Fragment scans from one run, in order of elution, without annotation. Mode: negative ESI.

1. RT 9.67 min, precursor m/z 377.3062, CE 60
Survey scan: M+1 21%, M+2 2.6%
92.3427 (100.0) | 81.0329 (25.3) | 160.3384 (16.3) | 344.9205 (16.1) | 83.6417 (14.6) | 145.6421 (14.5) | 66.3513 (14.0) | 135.3829 (14.0) | 120.8048 (14.0) | 58.3000 (13.0) | 58.8951 (12.9) | 51.8729 (10.8)

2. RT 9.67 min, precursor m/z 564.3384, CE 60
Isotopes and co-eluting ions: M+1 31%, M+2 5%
61.9869 (100.0) | 184.0347 (3.3) | 540.0416 (3.2) | 346.9018 (3.0)

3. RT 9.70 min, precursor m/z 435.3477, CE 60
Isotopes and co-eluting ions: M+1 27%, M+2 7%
99.9241 (100.0) | 299.1935 (24.5) | 165.9661 (22.9) | 121.8588 (22.8) | 52.0265 (20.9)

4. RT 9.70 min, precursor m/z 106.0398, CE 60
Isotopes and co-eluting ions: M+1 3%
72.9680 (100.0) | 79.8802 (95.8) | 65.0132 (95.6) | 81.8711 (91.1) | 71.8924 (86.5) | 53.9850 (74.9)

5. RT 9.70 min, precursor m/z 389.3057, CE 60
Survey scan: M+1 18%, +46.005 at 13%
76.0784 (100.0) | 61.0167 (88.4) | 65.0970 (84.2) | 50.9587 (80.6)

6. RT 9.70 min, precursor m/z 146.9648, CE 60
61.9869 (100.0)

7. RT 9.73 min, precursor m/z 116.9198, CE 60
99.9244 (100.0) | 100.9245 (13.6)

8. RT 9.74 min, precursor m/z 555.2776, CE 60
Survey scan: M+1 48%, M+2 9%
115.9194 (100.0) | 99.9243 (37.9) | 100.9323 (34.8) | 269.7958 (10.1) | 116.9204 (8.2) | 118.8768 (8.0) | 61.0883 (6.9)

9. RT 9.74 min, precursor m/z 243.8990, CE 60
61.9869 (100.0)

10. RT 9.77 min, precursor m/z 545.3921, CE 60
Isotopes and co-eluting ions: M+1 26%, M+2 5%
61.9869 (100.0)

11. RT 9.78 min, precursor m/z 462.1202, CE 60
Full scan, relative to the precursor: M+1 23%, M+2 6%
116.9272 (100.0) | 99.9243 (68.9) | 115.9199 (14.9) | 444.2822 (9.7) | 100.9251 (9.4) | 69.0331 (8.6) | 381.3980 (8.5) | 383.7339 (8.4) | 73.0261 (7.3)

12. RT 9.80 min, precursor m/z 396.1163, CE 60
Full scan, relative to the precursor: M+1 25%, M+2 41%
99.9242 (100.0) | 118.8984 (60.2) | 274.1758 (12.0) | 340.8078 (11.1) | 370.2267 (10.5) | 257.2701 (9.7)

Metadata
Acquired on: Thermo Q Exactive Orbitrap
Run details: run type: pooled QC; duration: 2 weeks; chromatography: Reversed phase; ACQUITY UPLC HSS T3 (100 x 2.1mm, 1.8um); material: Feces
Data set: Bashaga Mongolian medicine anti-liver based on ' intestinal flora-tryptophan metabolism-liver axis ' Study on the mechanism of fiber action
